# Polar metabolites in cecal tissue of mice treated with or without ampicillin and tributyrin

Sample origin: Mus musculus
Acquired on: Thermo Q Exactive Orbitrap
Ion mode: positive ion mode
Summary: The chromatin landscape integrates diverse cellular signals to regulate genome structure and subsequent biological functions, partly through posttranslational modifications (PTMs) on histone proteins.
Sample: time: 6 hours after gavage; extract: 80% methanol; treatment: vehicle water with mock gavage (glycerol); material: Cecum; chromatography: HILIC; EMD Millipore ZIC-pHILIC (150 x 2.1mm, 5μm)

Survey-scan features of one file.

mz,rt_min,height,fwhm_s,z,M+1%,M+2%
462.267,5.90,4.1e5,18,1,31,-
113.071,5.93,6.6e5,20,1,5,-
164.092,5.93,1.5e5,22,-,-,-
84.044,5.93,7.0e4,146,-,-,-
554.255,5.94,6.0e4,20,1,30,-
538.281,5.97,1.0e5,17,1,36,-
145.097,5.99,1.7e5,28,-,-,-
218.085,5.99,1.6e5,35,-,-,-
128.071,5.99,1.4e5,48,-,-,-
178.107,5.99,5.7e4,63,-,-,-
275.143,5.99,5.3e4,15,-,-,-
306.181,5.99,5.2e4,39,-,-,-
222.092,5.99,4.8e4,33,-,-,-
113.034,6.02,3.5e5,15,-,-,-
206.048,6.02,1.1e5,19,-,-,-
248.132,6.05,1.2e5,13,1,29,-
243.134,6.05,5.3e4,47,-,-,-
262.111,6.05,4.5e4,30,-,-,-
237.123,6.05,4.4e4,24,-,-,-
509.335,6.06,8.1e4,17,1,30,-
122.027,6.08,2.6e5,28,-,-,-
111.055,6.08,1.6e5,202,-,-,-
97.065,6.08,1.4e5,37,-,-,-
120.065,6.08,7.9e4,24,-,-,-
126.034,6.08,6.8e4,32,-,-,-
617.331,6.09,7.6e4,24,1,51,-
804.551,6.09,4.6e4,28,1,49,-
72.976,6.15,1.3e5,11,-,-,-
174.022,6.15,1.1e5,19,-,-,-
129.102,6.15,5.2e4,21,-,-,-
178.029,6.15,4.8e4,17,-,-,-
539.345,6.15,7.0e4,17,1,29,-
128.107,6.18,1.7e5,13,-,-,-
102.091,6.18,1.6e5,243,-,-,-
314.181,6.18,9.0e4,15,-,-,-
176.128,6.18,7.5e4,22,-,-,-
146.118,6.18,6.1e4,15,-,-,-
251.103,6.18,5.9e4,19,-,-,-
184.097,6.18,4.8e4,35,-,-,-
481.400,6.18,5.9e5,15,1,34,7
646.337,6.18,8.6e4,26,1,35,-
132.102,6.21,3.7e5,13,-,-,-
151.110,6.21,1.6e5,9,-,-,-
158.098,6.21,1.3e5,9,-,-,-
193.123,6.21,7.8e4,11,-,-,-
176.109,6.21,6.7e4,9,-,-,-
58.064,6.21,5.3e4,17,-,-,-
182.030,6.21,5.1e4,30,-,-,-
584.397,6.21,6.0e4,9,1,36,-
300.121,6.24,7.5e4,13,-,-,-
278.223,6.24,6.8e4,85,-,-,-
230.248,6.24,6.2e4,17,-,-,-
252.109,6.27,1.4e5,15,-,-,-
310.147,6.27,1.2e5,22,-,-,-
174.113,6.27,8.6e4,84,-,-,-
128.082,6.27,6.7e4,17,-,-,-
132.077,6.27,5.9e4,135,-,-,-
130.123,6.27,5.7e4,63,-,-,-
76.039,6.27,5.5e4,85,-,-,-
632.321,6.34,6.8e4,24,1,36,-
546.322,6.34,5.7e4,21,1,32,-
263.139,6.36,1.3e5,26,-,-,-
194.081,6.36,1.0e5,11,-,-,-
216.102,6.40,6.9e4,17,-,-,-
258.170,6.40,5.5e4,26,-,-,-
124.076,6.43,7.3e4,24,-,-,-
512.358,6.43,2.9e5,25,1,30,-
817.582,6.43,1.9e5,19,1,56,16
426.321,6.46,3.5e5,23,1,29,-
373.274,6.46,1.5e5,24,-,-,-
203.139,6.46,1.3e5,28,-,-,-
256.166,6.46,9.5e4,124,-,-,-
355.263,6.46,7.8e4,24,-,-,-
150.078,6.46,5.9e4,17,-,-,-
107.070,6.46,5.5e4,140,-,-,-
204.087,6.49,2.2e5,21,-,-,-
192.087,6.49,6.7e4,36,-,-,-
186.124,6.49,6.6e4,21,-,-,-
172.108,6.49,5.5e4,17,-,-,-
579.401,6.49,2.3e5,25,1,35,8
659.405,6.49,4.5e4,19,1,42,-
240.142,6.52,1.9e5,133,-,-,-
250.129,6.52,1.3e5,19,-,-,-
231.123,6.52,7.9e4,27,-,-,-
186.076,6.52,7.1e4,29,-,-,-
174.055,6.52,6.6e4,17,-,-,-
198.112,6.52,4.8e4,140,-,-,-
266.160,6.52,4.7e4,21,-,-,-
193.134,6.52,4.6e4,139,-,-,-
85.028,6.55,9.2e4,11,-,-,-
228.123,6.55,6.2e4,111,-,-,-
591.318,6.56,2.8e5,27,1,35,-
99.055,6.58,5.1e5,19,1,4,-
81.045,6.58,2.6e5,17,-,-,-
137.046,6.58,1.1e5,17,-,-,-
331.248,6.58,5.9e4,23,-,-,-
295.227,6.58,5.2e4,29,-,-,-
548.300,6.59,5.4e4,19,1,44,-
122.071,6.62,5.2e4,25,-,-,-
72.976,6.65,1.2e5,13,-,-,-
104.045,6.65,4.9e4,128,-,-,-
572.343,6.65,4.9e4,19,1,30,-
152.071,6.68,1.1e5,38,-,-,-
112.062,6.68,1.1e5,17,-,-,-
206.081,6.68,9.7e4,15,-,-,-
247.167,6.68,7.9e4,94,-,-,-
134.118,6.68,7.6e4,17,-,-,-
304.212,6.68,6.4e4,17,-,-,-
249.134,6.68,4.5e4,30,-,-,-
239.103,6.71,1.3e5,17,-,-,-
111.044,6.71,1.2e5,15,-,-,-
261.121,6.71,6.1e4,59,-,-,-
156.066,6.71,5.8e4,37,-,-,-
218.139,6.74,5.4e4,40,-,-,-
234.077,6.78,1.5e5,76,-,-,-
276.196,6.81,3.6e5,139,-,-,-
229.155,6.81,3.4e5,42,1,12,-
233.201,6.81,1.8e5,25,1,17,-
87.055,6.81,1.3e5,25,-,-,-
229.118,6.81,1.3e5,27,-,-,-
60.081,6.81,9.3e4,291,-,-,-
151.061,6.81,8.3e4,15,-,-,-
138.066,6.81,6.9e4,263,-,-,-
257.150,6.81,6.2e4,98,-,-,-
200.128,6.81,5.5e4,34,-,-,-
204.069,6.81,5.2e4,35,-,-,-
216.123,6.81,4.8e4,105,-,-,-
283.104,6.81,4.8e4,25,-,-,-
467.160,6.81,5.7e4,15,1,20,-
200.092,6.84,1.4e5,55,-,-,-
180.066,6.84,8.3e4,17,-,-,-
88.050,6.84,7.4e4,81,-,-,-
159.076,6.84,6.2e4,19,-,-,-
89.060,6.84,5.9e4,144,-,-,-
342.202,6.84,5.2e4,68,-,-,-
277.095,6.84,4.5e4,61,-,-,-
138.055,6.84,4.4e4,52,-,-,-
761.303,6.85,4.6e4,21,1,40,13
160.133,6.87,2.8e5,21,-,-,-
210.079,6.90,6.0e4,19,-,-,-
188.128,6.94,6.1e5,29,1,10,-
240.102,6.94,3.0e5,17,1,19,-
139.042,6.94,3.0e5,17,-,-,-
186.113,6.94,2.6e5,21,-,-,-
270.155,6.94,1.1e5,17,-,-,-
253.128,6.94,9.9e4,19,-,-,-
379.295,6.94,7.4e4,31,-,-,-
250.093,6.94,7.2e4,19,-,-,-
280.155,6.94,4.8e4,17,-,-,-
153.091,6.94,4.7e4,25,-,-,-
182.118,6.97,5.2e4,21,-,-,-
339.345,6.97,4.7e4,131,-,-,-
678.364,6.97,7.1e4,19,1,35,12
199.144,7.00,1.3e5,33,-,-,-
277.199,7.00,7.4e4,137,-,-,-
102.128,7.03,2.1e5,137,-,-,-
309.087,7.03,2.0e5,15,1,17,-
72.976,7.03,1.7e5,23,-,-,-
190.144,7.03,1.2e5,19,-,-,-
70.065,7.03,9.3e4,33,-,-,-
84.056,7.03,6.7e4,141,-,-,-
244.154,7.03,6.4e4,21,-,-,-
87.044,7.03,5.9e4,55,-,-,-
101.115,7.03,5.7e4,140,-,-,-
215.139,7.03,5.6e4,29,-,-,-
172.097,7.06,1.4e5,55,-,-,-
146.081,7.06,8.3e4,129,-,-,-
115.050,7.06,6.5e4,12,-,-,-
131.070,7.06,6.0e4,19,-,-,-
100.050,7.06,5.3e4,140,-,-,-
187.108,7.06,4.9e4,12,-,-,-
312.130,7.06,4.7e4,15,-,-,-
148.097,7.10,1.4e5,27,-,-,-
166.107,7.10,5.8e4,21,-,-,-
87.063,7.10,5.2e4,21,-,-,-
139.087,7.10,4.6e4,138,-,-,-
526.259,7.10,6.3e4,17,1,28,-
562.835,7.10,4.5e4,30,2,44,-
196.080,7.13,5.5e4,78,-,-,-
176.092,7.13,4.9e4,35,-,-,-
561.325,7.14,6.7e4,32,-,-,-
85.028,7.16,3.9e5,36,-,-,-
149.092,7.16,1.7e5,17,-,-,-
372.078,7.16,1.2e5,36,-,-,-
185.044,7.16,8.7e4,13,-,-,-
129.066,7.16,8.3e4,50,-,-,-
148.060,7.16,6.0e4,13,-,-,-
548.318,7.17,1.3e5,30,2,65,-
562.333,7.17,8.5e4,30,-,-,-
582.330,7.17,4.5e4,32,2,57,-
56.050,7.19,1.9e5,170,-,-,-
112.076,7.19,6.5e4,48,-,-,-
267.960,7.19,5.2e4,8,-,-,-
506.236,7.20,6.8e4,28,-,-,-
561.827,7.20,4.8e4,28,-,-,-
72.977,7.22,5.1e5,8,-,-,-
294.101,7.22,2.7e5,26,-,-,-
144.066,7.22,1.2e5,25,-,-,-
59.073,7.22,1.2e5,15,-,-,-
71.049,7.22,1.1e5,9,-,-,-
133.049,7.22,6.3e4,21,-,-,-
91.095,7.22,4.6e4,11,-,-,-
137.059,7.25,2.3e5,21,-,-,-
271.599,7.25,1.1e5,19,-,-,-
59.073,7.25,6.4e4,51,-,-,-
72.322,7.25,5.8e4,17,-,-,-
62.289,7.25,5.4e4,15,-,-,-
69.033,7.25,4.9e4,19,-,-,-
542.190,7.26,1.6e5,19,-,-,-
452.312,7.26,1.1e5,25,1,26,-
58.065,7.29,2.8e5,19,-,-,-
102.091,7.29,1.8e5,48,-,-,-
73.028,7.29,1.7e5,11,-,-,-
57.034,7.29,1.5e5,21,-,-,-
58.064,7.29,1.3e5,15,-,-,-
85.027,7.29,9.8e4,11,-,-,-
180.102,7.29,9.0e4,52,-,-,-
62.289,7.29,5.7e4,15,-,-,-
232.270,7.29,4.7e4,7,-,-,-
543.187,7.29,6.4e5,19,1,22,4
748.210,7.29,1.1e5,17,1,33,11
754.275,7.29,6.1e4,19,1,36,-
85.028,7.32,7.0e5,11,-,-,-
72.977,7.32,6.4e5,11,-,-,-
210.134,7.32,5.9e5,19,-,-,-
272.096,7.32,4.1e5,17,2,41,-
71.049,7.32,1.6e5,6,-,-,-
173.081,7.32,1.4e5,17,-,-,-
60.081,7.32,1.2e5,52,-,-,-
258.109,7.32,1.1e5,23,-,-,-
57.033,7.32,1.0e5,19,-,-,-
186.222,7.32,1.0e5,26,-,-,-
178.072,7.32,9.5e4,13,-,-,-
71.013,7.32,8.1e4,15,-,-,-
55.018,7.32,6.3e4,7,-,-,-
71.012,7.32,6.2e4,15,-,-,-
246.170,7.32,5.8e4,11,-,-,-
55.018,7.32,5.7e4,13,-,-,-
379.295,7.32,4.6e4,38,-,-,-
461.181,7.32,6.8e5,25,1,20,-
100.039,7.35,2.2e5,19,-,-,-
61.029,7.35,1.2e5,21,-,-,-
293.104,7.35,8.5e4,26,-,-,-
61.028,7.35,7.9e4,19,-,-,-
135.054,7.35,5.7e4,9,-,-,-
159.113,7.35,5.0e4,9,-,-,-
692.342,7.35,4.4e5,32,1,36,-
460.277,7.35,5.8e4,19,1,24,-
89.079,7.38,1.5e5,32,-,-,-
220.108,7.38,1.4e5,19,-,-,-
73.028,7.38,9.3e4,9,-,-,-
132.077,7.38,6.6e4,36,-,-,-
187.108,7.38,5.5e4,33,-,-,-
87.063,7.38,4.5e4,8,-,-,-
518.203,7.38,5.3e4,25,-,-,-
110.060,7.41,3.7e5,19,-,-,-
367.141,7.41,1.9e5,13,-,-,-
381.163,7.41,1.4e5,11,-,-,-
117.066,7.41,9.4e4,30,-,-,-
109.076,7.41,4.7e4,33,-,-,-
714.324,7.42,5.5e4,26,1,32,-
480.150,7.42,4.5e4,13,1,17,-
368.137,7.44,5.6e5,15,1,19,-
83.060,7.44,3.1e5,55,-,-,-
72.978,7.44,3.0e5,13,-,-,-
136.048,7.44,1.1e5,15,-,-,-
213.052,7.44,9.2e4,13,-,-,-
152.022,7.44,4.7e4,13,-,-,-
507.187,7.45,1.6e5,21,1,21,-
227.125,7.47,3.8e5,13,-,-,-
186.076,7.47,1.0e5,23,-,-,-
216.106,7.47,5.9e4,25,-,-,-
115.063,7.51,3.3e5,19,-,-,-
264.126,7.51,2.1e5,19,-,-,-
309.123,7.51,1.3e5,13,-,-,-
325.154,7.51,9.4e4,17,-,-,-
114.128,7.51,4.9e4,8,-,-,-
114.091,7.54,3.6e5,30,-,-,-
112.039,7.54,1.4e5,15,-,-,-
160.133,7.54,9.9e4,19,-,-,-
214.107,7.54,8.0e4,10,-,-,-
157.097,7.54,6.7e4,65,-,-,-
225.123,7.54,6.4e4,25,-,-,-
168.066,7.54,5.9e4,25,-,-,-
208.101,7.54,5.6e4,17,-,-,-
229.118,7.54,5.5e4,17,-,-,-
370.172,7.54,5.3e4,10,-,-,-
124.059,7.54,5.2e4,37,-,-,-
83.085,7.54,5.1e4,25,-,-,-
168.102,7.54,4.5e4,23,-,-,-
210.114,7.57,2.2e5,15,-,-,-
335.175,7.57,2.1e5,13,-,-,-
193.088,7.57,1.1e5,13,-,-,-
202.107,7.57,9.1e4,21,-,-,-
117.102,7.57,8.9e4,103,-,-,-
195.088,7.57,8.7e4,33,-,-,-
234.020,7.57,7.5e4,23,-,-,-
117.138,7.57,6.9e4,13,-,-,-
176.092,7.57,6.6e4,23,-,-,-
209.118,7.57,5.9e4,13,-,-,-
188.092,7.57,5.7e4,27,-,-,-
215.103,7.60,6.2e5,31,-,-,-
181.053,7.60,1.2e5,19,-,-,-
182.081,7.60,1.1e5,19,-,-,-
152.047,7.60,9.6e4,17,-,-,-
87.055,7.60,9.4e4,25,-,-,-
174.185,7.60,7.1e4,13,-,-,-
218.046,7.60,6.9e4,19,-,-,-
154.097,7.60,6.9e4,15,-,-,-
145.134,7.60,6.7e4,19,-,-,-
196.108,7.60,6.3e4,15,-,-,-
231.170,7.60,5.6e4,17,-,-,-
205.099,7.60,5.5e4,12,-,-,-
279.095,7.60,5.1e4,14,-,-,-
295.069,7.60,5.0e4,10,-,-,-
519.114,7.61,1.2e5,15,1,28,5
154.086,7.63,1.5e5,21,-,-,-
299.127,7.63,1.1e5,19,-,-,-
150.076,7.63,4.7e4,17,-,-,-
198.112,7.63,4.5e4,29,-,-,-
478.222,7.64,7.4e4,12,1,20,-
62.060,7.67,2.8e5,17,-,-,-
443.225,7.67,3.3e5,12,1,22,9
465.207,7.67,6.7e4,14,1,26,11
461.199,7.67,6.1e4,14,1,20,-
686.315,7.67,5.5e4,10,1,32,19
325.179,7.70,4.4e5,15,1,13,-
126.022,7.70,2.6e5,23,-,-,-
260.072,7.70,2.5e5,17,1,13,-
244.098,7.70,2.3e5,19,-,-,-
249.145,7.70,1.7e5,17,-,-,-
338.342,7.70,1.5e5,40,-,-,-
254.141,7.70,1.0e5,12,-,-,-
211.144,7.70,9.4e4,17,-,-,-
256.166,7.70,7.7e4,31,-,-,-
237.114,7.70,7.5e4,12,-,-,-
204.087,7.70,6.4e4,19,-,-,-
277.199,7.70,6.3e4,29,-,-,-
433.204,7.70,5.5e4,12,-,-,-
267.174,7.70,5.4e4,15,-,-,-
216.160,7.70,4.8e4,21,-,-,-
226.107,7.70,4.8e4,17,-,-,-
132.066,7.70,4.6e4,23,-,-,-
217.107,7.70,4.6e4,17,-,-,-
104.045,7.70,4.6e4,27,-,-,-
199.108,7.70,4.4e4,23,-,-,-
676.295,7.70,8.6e4,14,1,26,17
455.186,7.70,5.8e4,15,1,18,-
138.055,7.73,5.2e5,19,1,8,-
196.133,7.73,4.7e5,19,1,12,-
240.090,7.73,2.8e5,29,1,8,-
126.066,7.73,1.7e5,29,-,-,-
142.086,7.73,1.6e5,33,-,-,-
148.060,7.73,1.5e5,40,-,-,-
240.142,7.73,1.3e5,34,-,-,-
85.028,7.73,1.2e5,17,-,-,-
222.080,7.73,1.2e5,21,-,-,-
156.066,7.73,1.0e5,17,-,-,-
392.221,7.73,6.7e4,15,-,-,-
247.144,7.73,6.0e4,21,-,-,-
109.101,7.73,5.5e4,35,-,-,-
101.060,7.73,5.4e4,15,-,-,-
278.212,7.73,5.3e4,33,-,-,-
242.113,7.73,5.3e4,21,-,-,-
257.149,7.73,5.0e4,27,-,-,-
313.176,7.73,4.4e4,23,-,-,-
184.118,7.76,2.2e5,15,-,-,-
314.092,7.76,1.5e5,14,-,-,-
137.081,7.76,1.4e5,14,-,-,-
169.134,7.76,9.8e4,21,-,-,-
119.070,7.76,8.2e4,14,-,-,-
128.107,7.76,7.2e4,46,-,-,-
242.102,7.76,5.4e4,21,-,-,-
246.134,7.76,4.9e4,27,-,-,-
97.065,7.76,4.7e4,46,-,-,-
153.139,7.79,7.2e5,19,1,9,-
261.121,7.79,5.1e4,42,-,-,-
251.106,7.79,4.5e4,14,-,-,-
189.073,7.83,6.7e5,17,1,7,-
166.072,7.83,4.1e5,15,-,-,-
276.181,7.83,1.8e5,19,1,16,-
208.118,7.83,1.6e5,19,-,-,-
189.123,7.83,1.3e5,27,-,-,-
205.047,7.83,1.2e5,14,-,-,-
185.128,7.83,1.1e5,21,-,-,-
239.114,7.83,9.6e4,17,-,-,-
247.075,7.83,7.2e4,23,-,-,-
218.103,7.83,6.7e4,23,-,-,-
96.044,7.83,6.4e4,102,-,-,-
210.087,7.83,5.4e4,35,-,-,-
110.096,7.83,5.2e4,17,-,-,-
143.118,7.83,4.8e4,42,-,-,-
120.102,7.86,1.7e5,8,-,-,-
271.092,7.86,1.2e5,15,-,-,-
342.202,7.86,5.6e4,48,-,-,-
206.085,7.86,4.8e4,14,-,-,-
196.083,7.89,6.4e4,15,-,-,-
83.060,7.92,2.9e5,10,-,-,-
176.128,7.92,9.8e4,33,-,-,-
215.139,7.92,9.8e4,52,-,-,-
